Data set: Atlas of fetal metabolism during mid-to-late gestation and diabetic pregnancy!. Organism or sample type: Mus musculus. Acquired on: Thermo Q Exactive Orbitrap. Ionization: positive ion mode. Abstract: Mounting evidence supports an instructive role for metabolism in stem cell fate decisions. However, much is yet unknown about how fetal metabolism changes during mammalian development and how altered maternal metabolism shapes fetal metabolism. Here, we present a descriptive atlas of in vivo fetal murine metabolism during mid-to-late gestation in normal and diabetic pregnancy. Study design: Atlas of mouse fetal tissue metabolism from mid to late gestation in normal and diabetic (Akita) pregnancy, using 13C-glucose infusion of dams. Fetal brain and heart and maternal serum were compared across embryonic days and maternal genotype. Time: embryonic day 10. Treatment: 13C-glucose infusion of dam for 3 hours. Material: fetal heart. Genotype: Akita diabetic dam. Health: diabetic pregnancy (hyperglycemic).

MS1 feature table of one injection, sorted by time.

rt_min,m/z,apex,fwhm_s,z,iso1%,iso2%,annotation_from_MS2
9.79,508.0046,3.6e5,24,1,15,6,
9.85,177.0513,4.4e5,17,1,18,6,
9.90,278.0643,4.9e5,17,1,16,8,
9.96,203.1510,3.0e6,24,1,9,-,
10.37,309.1664,7.9e5,21,1,14,3,C12H25N2O7+
10.42,613.1611,2.4e6,17,1,25,10,
10.42,635.1436,3.7e5,17,1,24,8,
10.65,189.1604,5.9e5,20,1,9,-,C9H21N2O2+
11.05,133.0977,5.2e6,25,1,0,1,
11.05,116.0713,1.2e6,25,1,6,1,C5H10NO2+
11.05,115.0873,4.5e5,25,1,5,-,
11.17,196.1187,4.9e5,32,1,7,-,meglumine; C7H17NO5 [M+H]+
11.17,189.1353,3.5e5,24,1,8,-,Targinine; C7H16N4O2 [M+H]+
11.35,161.1290,1.4e6,25,1,8,-,N-Methyllysine; C7H16N2O2 [M+H]+
12.05,130.0868,1.5e6,24,1,8,1,C6H12NO2+
12.05,169.0953,1.3e6,27,-,-,-,
12.05,293.2191,8.3e5,17,1,13,-,
12.05,104.0714,3.5e5,37,-,-,-,
12.11,147.1133,2.7e7,27,1,7,-,
12.11,358.2015,1.4e6,24,1,15,4,
12.11,118.0869,4.9e5,413,-,-,-,C5H12NO2+
12.55,175.1195,2.5e7,31,1,7,-,Arginine; C6H14N4O2 [M+H]+
12.55,176.1170,3.7e5,27,1,5,2,
12.61,197.1016,3.4e5,27,1,7,-,Arginine; C6H14N4O2 [M+Na]+
12.90,189.1352,1.4e6,28,1,7,-,Homoarginine; C7H16N4O2 [M+H]+
15.77,79.0221,3.6e5,452,-,-,-,
15.82,128.9143,4.4e5,16,-,-,-,
15.82,234.0777,3.4e5,151,1,8,7,
15.88,402.8835,2.6e6,22,1,5,3,
15.88,464.8841,2.3e6,22,1,6,4,
15.88,486.8661,1.6e6,22,1,6,2,
15.88,632.8492,1.5e6,22,1,9,4,
15.88,570.8487,1.0e6,22,1,10,6,
15.88,800.8144,7.4e5,19,1,11,5,
15.88,654.8312,6.9e5,22,1,8,-,
15.88,208.9391,6.0e5,26,-,-,-,
15.88,778.8322,5.2e5,22,1,16,7,
15.88,128.9705,4.7e5,16,-,-,-,
15.88,884.7968,4.7e5,22,1,13,-,
15.88,358.8941,4.3e5,22,-,-,-,
15.88,592.8303,4.1e5,22,1,6,-,
15.88,738.8137,3.5e5,22,1,13,-,
15.92,128.9540,5.7e7,26,1,1,1,
15.92,168.9465,3.0e7,22,1,1,1,
15.92,234.9184,1.7e7,22,1,2,1,
15.92,296.9189,1.0e7,22,1,4,2,
15.92,274.9109,9.6e6,22,1,3,2,
15.92,318.9009,7.3e6,22,1,3,2,
15.92,380.9013,5.0e6,22,1,5,3,
15.92,274.9367,4.2e6,22,1,4,2,
15.92,526.8848,3.7e6,22,1,7,4,
15.92,340.8828,3.6e6,22,1,4,2,
15.92,358.9193,3.5e6,22,1,5,3,
15.92,212.9364,3.4e6,22,1,3,2,
15.92,106.9722,2.4e6,26,1,1,1,
15.92,252.9290,2.3e6,22,1,3,2,
15.92,548.8667,1.9e6,22,1,8,4,
15.92,380.8756,1.6e6,22,1,5,2,
15.92,610.8672,1.4e6,22,1,7,6,
15.92,424.8655,1.4e6,22,1,5,2,
15.92,442.9020,1.2e6,22,1,7,3,
15.92,716.8316,1.1e6,22,1,12,4,
15.92,446.8474,9.8e5,22,1,5,-,
15.92,694.8496,8.9e5,22,1,11,5,
15.92,508.8482,5.3e5,22,-,-,-,
15.92,676.8130,3.7e5,22,1,9,-,
15.98,128.9692,4.8e5,13,-,-,-,
16.09,312.8927,1.6e6,23,1,3,7,
16.09,290.8849,1.4e6,20,1,2,7,
16.09,78.9565,1.4e6,13,-,-,-,
16.09,334.8747,1.1e6,20,1,4,6,
16.09,396.8754,7.8e5,20,1,5,6,
16.09,542.8586,6.8e5,20,1,8,8,
16.09,356.8567,5.7e5,20,-,-,-,
16.09,374.8933,4.3e5,23,-,-,-,
16.09,268.9028,3.9e5,23,-,-,-,
16.09,564.8406,3.4e5,16,-,-,-,
16.09,480.8580,3.4e5,20,-,-,-,
16.09,418.8575,3.4e5,20,-,-,-,
16.14,144.9278,1.5e7,17,1,1,7,
16.14,184.9205,5.0e6,24,1,1,7,
16.14,250.8923,2.8e6,23,1,2,7,
16.14,228.9104,7.8e5,27,1,2,7,
16.14,290.9108,5.0e5,24,-,-,-,
16.20,266.8662,1.1e6,20,1,2,12,
16.20,328.8667,5.2e5,20,1,4,14,
16.20,122.9461,4.6e5,20,-,-,-,
16.20,306.8588,4.6e5,23,-,-,-,
16.20,350.8487,3.7e5,23,-,-,-,
16.25,160.9018,4.6e6,24,1,1,15,
16.25,78.9565,1.7e6,24,-,-,-,
16.25,200.8944,1.6e6,20,-,-,-,
16.31,94.9304,6.1e5,20,-,-,-,
16.31,176.8758,5.4e5,20,-,-,-,
16.31,250.0516,3.6e5,55,1,7,8,
16.37,112.9804,4.5e5,31,-,-,-,
22.87,276.1965,9.4e5,23,1,19,1,C17H26NO2+
23.14,202.1807,4.6e5,41,1,11,-,
24.16,171.1495,3.4e5,80,-,-,-,
